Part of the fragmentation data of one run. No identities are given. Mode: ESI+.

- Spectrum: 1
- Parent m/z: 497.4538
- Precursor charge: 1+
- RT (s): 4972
m/e|Abundance
437.1071|100
479.2605|99
480.3148|70
441.2074|50
439.2668|38
311.2628|32
412.2053|30
367.2661|27
423.3207|25
438.1429|19
297.2549|18
413.2462|18
409.3744|17
329.2976|17
383.2148|15
365.2745|14
453.4196|13
440.3895|13
353.2209|12
268.9688|12
315.2386|12
435.4950|12

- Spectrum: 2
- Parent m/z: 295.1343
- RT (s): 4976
m/e|Abundance
277.2294|100
237.1660|37
235.1795|32
179.0294|18
278.2402|15
267.2345|10
207.1623|8
221.1726|7
253.2313|7
276.2592|7
249.3088|6
233.2182|6
219.2400|6
252.2866|6
177.1601|6
139.0927|6
111.0350|4
209.1390|4
121.0649|4
123.0715|4
181.1443|4
125.1082|4

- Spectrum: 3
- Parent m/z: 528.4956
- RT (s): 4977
m/e|Abundance
510.3867|100
511.4535|95
468.2465|68
443.1337|52
469.3402|51
470.2301|40
441.3869|31
485.4305|26
471.2392|25
455.3021|25
444.1277|23
447.2904|19
454.3121|18
483.2747|17
520.0858|15
519.4161|15
267.1805|13
493.3843|13
284.9495|13
440.7566|12
397.2340|12
343.2200|12

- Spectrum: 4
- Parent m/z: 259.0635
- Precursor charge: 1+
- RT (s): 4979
m/e|Abundance
217.0171|100
241.1553|77
156.9608|39
242.1360|33
199.0663|31
177.0667|22
215.2604|16
240.2054|14
175.1800|12
198.0812|11
213.1314|10
201.2212|8
202.0740|7
76.0008|7
159.1717|7
161.1141|6
216.1230|6
187.0027|6
163.2098|6
199.9697|6
147.0898|6
139.0669|5

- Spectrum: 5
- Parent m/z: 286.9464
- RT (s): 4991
m/e|Abundance
104.9918|100
177.0668|10
205.0435|3
204.9553|2

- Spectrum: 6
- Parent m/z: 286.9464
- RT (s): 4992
m/e|Abundance
104.8776|100
269.2002|34
205.0080|19
228.8201|17
268.2169|14
227.0995|9
270.0722|8
226.0854|6
245.1343|6
244.1117|5
177.0698|5
230.0381|4
243.2230|4
154.9673|4
211.0257|4
203.1070|4
213.2012|3
137.1158|3
195.0395|3
241.1738|3
187.0275|3
174.9851|2

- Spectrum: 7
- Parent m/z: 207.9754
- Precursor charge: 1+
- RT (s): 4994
m/e|Abundance
191.0942|100
166.1260|60
190.0400|57
165.0791|56
180.1584|56
166.9772|46
124.1102|45
150.9435|32
137.1393|31
138.1695|29
97.1016|29
150.0569|29
125.1140|27
110.0853|22
109.0692|17
111.0014|17
170.1461|17
179.1675|17
116.0317|13
139.0624|12
163.1604|11
112.0713|10

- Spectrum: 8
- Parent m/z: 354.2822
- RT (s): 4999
m/e|Abundance
102.9681|100
175.0333|67
337.2128|33
336.2455|26
294.1761|13
267.0589|5
295.0558|5
269.0757|4
312.2439|3
296.1710|3
310.1170|3
318.2722|3
181.0038|3
266.1840|2
280.1740|2

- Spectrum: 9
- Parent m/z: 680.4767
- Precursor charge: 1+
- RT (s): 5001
m/e|Abundance
662.5840|100
663.6191|45
595.4995|38
624.4518|28
621.4573|23
622.4708|22
620.5214|20
623.3007|18
644.3665|11
637.5209|10
599.3802|10
596.3829|9
645.4341|8
568.4927|7
574.7518|7
560.4196|7
619.8408|7
598.3414|6
545.5355|6
604.5667|6
638.6671|6
617.3108|5

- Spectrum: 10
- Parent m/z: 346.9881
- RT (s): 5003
m/e|Abundance
329.2293|100
287.1504|38
289.2248|24
265.0291|20
304.0994|17
328.3227|17
262.1322|13
177.1266|13
319.2534|12
175.1080|11
186.9101|11
227.2397|10
305.1064|9
213.2088|9
291.2495|9
275.3003|8
229.1143|8
301.6973|8
286.1603|8
251.2384|7
267.0435|7
139.0775|6

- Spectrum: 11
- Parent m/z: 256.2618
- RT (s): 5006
m/e|Abundance
238.1866|100
239.1922|66
196.2022|48
198.1370|19
214.1643|17
221.2212|12
220.1836|9
137.0405|9
197.0288|8
112.1418|7
210.0637|7
182.2132|7
156.0095|6
193.1805|6
171.1138|5
169.9419|5
215.0948|5
213.1714|4
153.0922|4
161.0160|4
123.1008|3
173.9655|3

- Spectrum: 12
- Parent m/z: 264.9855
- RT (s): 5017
m/e|Abundance
247.1782|100
205.0937|15
246.1883|11
151.1399|9
95.0572|8
148.9987|7
163.1336|7
135.0623|6
81.0215|6
207.1335|6
229.2815|6
165.0935|6
223.1432|6
177.1198|6
137.1252|5
109.0624|5
191.1270|5
181.1587|5
123.0408|4
111.1336|4
247.8902|4
97.0759|4

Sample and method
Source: Homo sapiens
Mass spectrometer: LTQ Orbitrap Velos
Preparation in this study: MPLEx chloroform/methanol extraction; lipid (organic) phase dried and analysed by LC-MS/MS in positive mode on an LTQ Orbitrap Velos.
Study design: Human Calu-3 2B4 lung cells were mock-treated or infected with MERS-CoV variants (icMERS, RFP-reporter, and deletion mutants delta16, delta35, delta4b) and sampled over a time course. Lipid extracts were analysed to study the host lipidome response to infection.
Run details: method: lipidomics, positive mode; treatment: MERS-CoV delta35 mutant infection; time: 3 hours; material: Calu-3 2B4 cells
Data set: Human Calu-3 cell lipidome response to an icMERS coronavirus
